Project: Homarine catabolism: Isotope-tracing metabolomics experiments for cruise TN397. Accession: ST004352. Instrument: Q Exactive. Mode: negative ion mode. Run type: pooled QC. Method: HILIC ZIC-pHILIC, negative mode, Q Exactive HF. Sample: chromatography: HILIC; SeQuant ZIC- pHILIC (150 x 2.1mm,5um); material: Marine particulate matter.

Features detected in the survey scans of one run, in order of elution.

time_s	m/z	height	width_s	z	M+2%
13	110.0713	5.7e4	10	-	-
14	124.0871	1.0e5	13	-	-
15	246.0572	8.8e4	21	-	-
15	95.9750	8.7e4	9	-	-
15	249.1785	5.7e4	10	-	-
15	199.1701	5.6e4	11	-	-
15	212.2374	5.2e4	6	-	-
15	257.9392	5.0e4	5	-	-
17	61.0174	4.9e5	7	-	-
17	238.1276	4.5e4	5	-	-
18	121.0509	5.6e5	27	-	-
18	158.0464	1.3e5	4	-	-
18	165.0774	1.2e5	4	-	-
18	164.0823	1.0e5	17	-	-
18	119.0354	7.4e4	11	-	-
18	201.0890	6.9e4	6	-	-
18	134.0589	6.1e4	11	-	-
18	191.0568	4.3e4	7	-	-
19	80.0242	6.7e4	13	-	-
19	93.0276	6.3e4	38	-	-
19	165.0407	4.3e4	5	-	-
20	61.0368	6.9e4	18	-	-
21	79.9562	4.7e4	5	-	-
22	158.0716	7.6e4	32	-	-
22	183.0671	6.6e4	17	-	-
22	155.0353	5.7e4	11	-	-
23	214.0811	1.0e5	11	-	-
23	96.0444	5.9e4	37	-	-
24	215.0095	4.7e4	26	-	-
25	199.1700	5.1e4	6	-	-
26	227.0576	4.5e4	11	-	-
27	116.9334	5.6e4	14	-	-
27	242.1046	5.5e4	6	-	-
27	98.9548	5.4e4	20	-	-
27	79.9563	4.7e4	7	-	-
28	117.0911	1.1e5	45	-	-
28	96.0193	5.2e4	6	-	-
29	147.0304	7.9e4	35	-	-
29	134.0588	6.3e4	10	-	-
29	110.0713	6.2e4	34	-	-
29	149.0825	5.9e4	21	-	-
29	147.0556	5.3e4	7	-	-
29	123.0303	4.6e4	11	-	-
29	178.0617	4.6e4	5	-	-
31	243.0998	4.6e4	12	-	-
32	230.1047	4.7e4	20	-	-
32	164.0652	4.4e4	8	-	-
33	61.0271	9.8e4	28	-	-
33	221.1547	7.0e4	20	-	-
33	61.0059	5.3e4	15	-	-
33	137.0711	5.2e4	13	-	-
34	61.0359	9.4e4	37	-	-
34	227.1047	5.3e4	7	-	-
34	238.1276	5.3e4	21	-	-
34	141.0660	5.2e4	10	-	-
35	135.0667	1.9e5	12	-	-
35	126.0299	6.1e4	10	-	-
36	146.0463	6.9e4	22	-	-
36	191.0570	5.5e4	8	-	-
37	61.9981	1.1e5	52	-	-
37	336.3278	6.4e4	68	-	-
37	179.0569	6.0e4	41	-	-
37	311.1692	4.3e4	12	-	-
39	134.0544	4.3e4	8	-	-
39	248.7662	5.6e4	11	-	-
39	90.9702	4.6e4	51	-	-
40	249.1780	5.1e4	5	-	-
41	214.0807	8.3e4	27	-	-
41	188.0573	6.7e4	54	-	-
41	122.0545	4.7e4	11	-	-
42	239.1400	7.6e4	80	-	-
42	229.0843	5.4e4	25	-	-
45	156.0560	1.1e5	13	-	-
45	160.0701	4.8e4	12	-	-
46	213.0886	1.3e5	9	-	-
46	158.0716	1.0e5	7	-	-
46	117.0197	1.0e5	13	-	-
46	143.0355	9.1e4	9	-	-
46	241.0845	5.4e4	10	-	-
46	132.0194	4.4e4	10	-	-
48	102.0550	1.7e5	50	-	-
48	61.0271	1.1e5	14	-	-
48	215.0096	5.3e4	22	-	-
48	243.1000	4.9e4	12	-	-
48	115.0034	4.8e4	22	-	-
49	135.0667	3.0e5	14	-	-
49	174.0667	1.0e5	5	-	-
49	134.0589	9.4e4	7	-	-
49	169.0513	7.8e4	29	-	-
49	150.0301	7.6e4	26	-	-
49	176.0573	7.4e4	15	-	-
49	191.0570	6.4e4	16	-	-
49	68.0243	6.3e4	11	-	-
49	182.0467	6.3e4	9	-	-
49	196.0625	6.1e4	26	-	-
49	137.0710	6.1e4	9	-	-
49	151.0505	5.9e4	50	-	-
49	149.0542	5.7e4	6	-	-
49	237.0894	4.7e4	10	-	-
49	129.0297	4.5e4	10	-	-
49	99.0554	4.4e4	6	-	-
50	96.9590	5.2e5	70	-	-
50	94.0036	8.3e4	13	-	-
50	155.0355	7.9e4	26	-	-
50	227.2019	5.2e4	8	-	-
50	193.0728	5.0e4	10	-	-
50	83.0433	5.0e4	6	-	-
50	96.0193	4.4e4	16	-	-
51	134.0715	2.1e5	17	-	-
51	176.0824	5.8e4	24	-	-
51	111.0554	4.3e5	27	-	-
51	109.0509	8.6e4	13	-	-
51	146.0464	8.5e4	14	-	-
52	190.0730	1.4e5	20	-	-
52	133.0398	1.4e5	13	-	-
52	191.0934	1.0e5	25	-	-
52	149.0825	7.4e4	11	-	-
52	189.0891	5.8e4	7	-	-
52	178.0617	5.4e4	11	-	-
52	123.0302	5.0e4	13	-	-
52	157.0114	4.9e4	18	-	-
53	61.0369	9.0e4	7	-	-
54	76.9869	4.0e5	6	-	-
54	76.9688	1.6e5	11	-	-
54	293.1765	6.4e4	33	-	-
57	66.0166	6.1e4	7	-	-
60	249.1780	5.2e4	14	-	-
60	211.9119	4.8e4	14	-	-
61	91.0389	6.6e4	36	-	-
61	248.7664	5.9e4	30	-	-
61	100.0029	5.3e4	28	-	-
61	239.1130	5.2e4	65	-	-
61	80.0107	4.7e4	7	-	-
64	76.0028	1.4e5	11	-	-
64	238.1277	6.0e4	33	-	-
67	134.0714	2.5e5	15	-	-
67	137.9397	1.5e5	64	-	-
67	94.0035	7.7e4	9	-	-
67	199.0735	7.2e4	17	-	-
67	176.0824	7.1e4	26	-	-
67	196.0625	7.1e4	7	-	-
67	143.0355	6.8e4	11	-	-
67	239.1063	6.1e4	30	-	-
67	243.1000	6.0e4	5	-	-
67	83.0433	5.3e4	8	-	-
67	237.0890	5.3e4	7	-	-
67	126.0299	5.2e4	16	-	-
67	149.0824	5.1e4	14	-	-
67	150.0301	4.7e4	13	-	-
67	154.0614	4.6e4	5	-	-
67	137.0540	4.5e4	6	-	-
67	170.0464	4.3e4	9	-	-
68	61.0019	1.6e5	8	-	-
68	187.0733	8.0e4	34	-	-
68	96.0444	5.2e4	19	-	-
68	148.0702	5.2e4	9	-	-
69	183.0671	8.8e4	45	-	-
69	61.0108	5.6e4	20	-	-
70	188.0935	9.8e4	15	-	-
70	211.0735	7.2e4	8	-	-
71	146.0545	5.8e4	48	-	-
71	61.0431	5.3e4	12	-	-
71	479.0705	5.1e4	5	-	-
71	108.0444	4.6e4	7	-	-
72	213.0891	1.1e5	15	-	-
72	61.0272	9.6e4	30	-	-
72	191.0570	5.0e4	10	-	-
73	165.0406	6.3e4	14	-	-
73	96.0193	5.5e4	13	-	-
73	115.0138	4.6e4	20	-	-
73	426.9684	4.5e4	9	-	-
74	265.1484	7.8e4	11	-	-
74	157.0114	4.9e4	9	-	-
74	401.0281	4.8e4	7	-	-
74	429.0735	5.9e4	11	-	-
76	351.0452	2.5e5	7	-	-
76	365.0608	1.4e5	7	-	-
76	275.2021	8.8e4	7	-	-
76	159.0305	6.5e4	7	-	-
76	169.0514	5.9e4	14	-	-
77	251.2019	9.5e4	11	-	-
78	61.0174	5.2e5	6	-	-
78	301.0486	3.2e5	6	-	-
78	315.0644	2.3e5	7	-	-
78	317.2126	2.0e5	10	1	-
78	273.1864	1.9e5	10	-	-
78	287.0328	1.5e5	5	-	-
78	359.2233	1.2e5	9	-	-
78	223.1702	1.2e5	8	-	-
78	221.1546	1.0e5	15	-	-
78	249.1859	9.0e4	14	-	-
78	379.0767	6.6e4	8	-	-
78	337.0153	4.6e4	4	-	-
79	225.1860	2.3e5	9	-	-
79	116.9275	1.7e5	145	-	-
79	239.1290	1.1e5	7	-	-
79	337.2390	9.5e4	15	-	-
79	61.0368	8.6e4	13	-	-
79	239.0675	8.1e4	7	-	-
79	353.0107	5.9e4	4	-	-
79	195.1387	5.0e4	6	-	-
80	289.1815	3.0e5	8	1	-
80	237.0356	3.0e5	5	-	-
80	227.2017	2.3e5	11	-	-
80	309.1712	1.5e5	7	1	-
80	313.1817	1.1e5	6	-	-
80	61.0055	9.8e4	11	-	-
80	267.1969	8.6e4	7	-	-
80	241.1447	7.2e4	6	-	-
80	197.1544	6.0e4	8	-	-
80	335.1870	5.4e4	7	-	-
80	325.2027	5.2e4	14	-	-
81	291.1970	2.0e5	11	-	-
81	269.2126	1.4e5	12	-	-
81	273.0031	9.0e4	4	-	-
81	213.1859	8.4e4	11	-	-
81	305.1761	8.2e4	12	-	-
81	205.1229	7.7e4	9	-	-
81	277.1446	7.2e4	10	-	-
81	334.2113	6.8e4	10	-	-
82	96.0081	2.1e5	4	-	-
82	152.0459	1.9e5	5	-	-
82	88.0029	1.3e5	11	-	-
82	123.0190	1.3e5	10	-	-
82	110.0237	1.3e5	4	-	-
82	101.0345	1.2e5	5	-	-
82	166.0616	1.2e5	11	-	-
82	115.0503	1.1e5	5	-	-
82	126.0299	1.1e5	13	-	-
82	323.2233	1.0e5	16	-	-
82	99.0553	9.2e4	8	-	-
82	154.0615	8.9e4	4	-	-
82	94.0036	7.9e4	7	-	-
82	71.0127	7.5e4	12	-	-
82	125.0711	7.4e4	29	-	-
82	151.0504	7.0e4	10	-	-
82	129.0296	7.0e4	9	-	-
82	307.1920	6.8e4	8	-	-
82	137.0541	6.7e4	20	-	-
82	116.0343	6.2e4	20	-	-
82	137.0711	4.9e4	22	-	-
82	353.2341	4.6e4	6	-	-
82	200.0576	4.5e4	8	-	-
82	271.2279	4.3e4	6	-	-
83	95.0603	1.1e5	9	-	-
83	112.0394	8.1e4	16	-	-
83	171.0093	6.7e4	4	-	-
83	96.0192	6.6e4	11	-	-
83	265.1814	6.2e4	5	-	-
84	333.2076	2.5e5	12	-	-
84	185.1543	2.4e5	7	-	-
84	263.1656	1.5e5	9	-	-
84	179.0708	1.5e5	7	-	-
84	377.2338	1.1e5	10	-	-
84	215.1651	8.8e4	14	-	-
84	401.0881	6.9e4	7	-	-
84	119.0104	6.2e4	4	-	-
84	241.1811	5.8e4	6	-	-
84	345.1714	5.4e4	6	-	-
85	118.9915	2.1e5	5	-	-
85	203.0133	6.5e4	5	-	-
85	253.1447	5.0e4	6	-	-
86	309.2078	7.0e4	9	-	-
86	228.0887	6.4e4	6	-	-
86	329.1760	6.1e4	13	-	-
86	211.1337	6.0e4	12	-	-
86	349.2026	1.4e5	21	-	-
86	187.1335	1.2e5	8	-	-
86	61.0271	1.1e5	17	-	-
86	199.1337	1.1e5	9	-	-
86	115.0291	1.1e5	5	-	-
86	313.1450	1.1e5	8	-	-
86	142.0402	1.0e5	9	-	-
86	148.9517	9.6e4	5	-	-
86	213.1494	8.4e4	6	-	-
86	103.0291	5.8e4	9	-	-
86	110.0713	5.8e4	17	-	-
86	205.0727	5.6e4	5	-	-
87	61.1154	2.3e5	12	-	-
87	173.1178	2.2e5	8	-	-
87	164.0823	1.2e5	26	-	-
87	347.1870	8.8e4	14	-	-
87	331.1919	8.4e4	21	-	-
87	167.1070	7.8e4	5	-	-
87	169.1228	7.6e4	15	-	-
87	196.0625	6.2e4	10	-	-
87	203.0935	6.2e4	53	-	-
88	165.0915	9.3e4	5	-	-
88	121.0591	7.7e4	68	-	-
88	155.1070	6.8e4	17	-	-
88	155.0355	6.4e4	19	-	-
89	173.0050	1.5e5	7	-	-
89	199.0974	1.1e5	7	-	-
89	221.0818	8.4e4	9	-	-
90	177.0915	3.2e5	7	-	-
90	225.0074	1.9e5	7	-	-
90	124.0589	4.5e4	7	-	-
91	319.1401	4.6e5	8	1	-
91	61.0027	2.2e5	5	-	-
91	213.0738	2.2e5	7	-	-
91	351.2181	1.7e5	9	-	-
91	159.1020	1.1e5	8	-	-
92	173.0226	1.8e5	6	-	-
92	61.9982	1.4e5	34	-	-
92	277.1560	9.0e4	7	-	-
92	208.9896	7.5e4	5	-	-
92	311.1692	4.7e4	9	-	-
93	124.0002	5.8e4	10	-	-
93	83.0433	5.5e4	7	-	-
94	243.1717	2.3e5	6	-	-
94	179.0345	1.7e5	8	-	-
94	141.0912	1.6e5	7	-	-
94	61.0271	1.3e5	18	-	-
94	163.0757	1.2e5	15	-	-
95	375.1667	1.1e5	8	-	-
95	311.1870	9.2e4	16	-	-
95	291.1607	8.9e4	9	-	-
97	215.0739	2.6e5	16	-	-
97	214.9686	2.2e5	6	-	-
97	165.0403	1.2e5	10	-	-
97	158.0716	7.4e4	6	-	-
98	159.0068	2.1e5	6	-	-
98	141.0007	1.4e5	23	-	-
98	165.0187	1.2e5	7	-	-
98	185.1179	8.6e4	17	-	-
98	176.0824	4.8e4	6	-	-
98	93.0190	4.7e4	13	-	-
99	65.9974	4.4e5	5	-	-
99	111.0189	4.3e5	4	-	-
99	138.0664	4.2e5	4	-	-
99	108.0193	3.9e5	5	-	-
99	125.0346	3.8e5	4	-	-
99	69.0082	3.6e5	5	-	-
99	84.0192	3.2e5	4	-	-
99	113.0346	3.2e5	4	-	-
99	72.9919	3.0e5	6	-	-
99	96.0080	2.7e5	6	-	-
99	152.0459	2.7e5	4	-	-
99	134.0714	2.7e5	12	-	-
99	114.0186	2.6e5	4	-	-
99	98.0349	2.4e5	6	-	-
99	139.0505	2.2e5	6	-	-
99	137.0348	2.2e5	9	-	-
99	127.0503	2.1e5	4	-	-
99	165.0776	2.0e5	9	-	-
99	138.0300	1.9e5	5	-	-
99	85.0032	1.9e5	7	-	-
99	104.0243	1.7e5	15	-	-
99	164.0458	1.7e5	5	-	-
99	137.0459	1.7e5	4	-	-
99	150.0301	1.6e5	6	-	-
99	94.0399	1.5e5	4	-	-
99	100.0029	1.4e5	7	-	-
99	119.0241	1.4e5	6	-	-
99	110.0237	1.4e5	6	-	-
99	123.0189	1.3e5	8	-	-
99	157.0108	1.3e5	17	-	-
99	117.0194	1.3e5	5	-	-
99	93.0447	1.2e5	10	-	-
99	80.0243	1.2e5	18	-	-
99	201.1493	1.1e5	5	-	-
99	97.0032	1.1e5	5	-	-
99	115.0503	1.1e5	5	-	-
99	84.0444	1.0e5	54	-	-
99	204.0886	8.9e4	19	-	-
99	151.0506	8.6e4	9	-	-
99	179.0569	8.5e4	21	-	-
99	228.0889	8.3e4	31	-	-
99	96.0444	7.4e4	18	-	-
99	188.0574	7.1e4	21	-	-
99	169.0514	6.2e4	4	-	-
99	421.1721	6.1e4	5	-	-
99	148.1123	6.0e4	11	-	-
99	178.0730	5.9e4	5	-	-
99	212.0177	5.6e4	19	-	-
99	289.1452	5.3e4	7	-	-
99	197.0816	3.8e5	7	-	-
99	242.1764	3.2e5	7	1	-
99	114.9353	1.2e5	62	-	-
99	261.1279	6.9e4	7	-	-
100	76.9869	5.3e5	5	-	-
100	171.1020	4.1e5	14	-	-
100	210.0593	1.5e5	18	-	-
100	71.0127	9.3e4	13	-	-
100	221.1545	7.7e4	12	-	-
100	185.0272	7.4e4	8	-	-
101	145.0862	1.9e5	6	-	-
101	329.1246	8.5e4	9	-	-
101	246.0571	4.7e4	7	-	-
102	229.1558	1.9e5	9	-	-
103	112.9846	1.9e5	6	-	-
103	127.0755	6.3e4	11	-	-
104	227.0924	3.5e5	10	1	-
105	147.0839	5.4e4	6	-	-
106	300.1821	1.9e5	8	-	-
106	211.9119	6.3e4	7	-	-
106	147.0556	5.6e4	26	-	-
106	136.0032	5.3e4	4	-	-
106	132.0387	5.0e4	19	-	-
106	90.9702	4.9e4	7	-	-
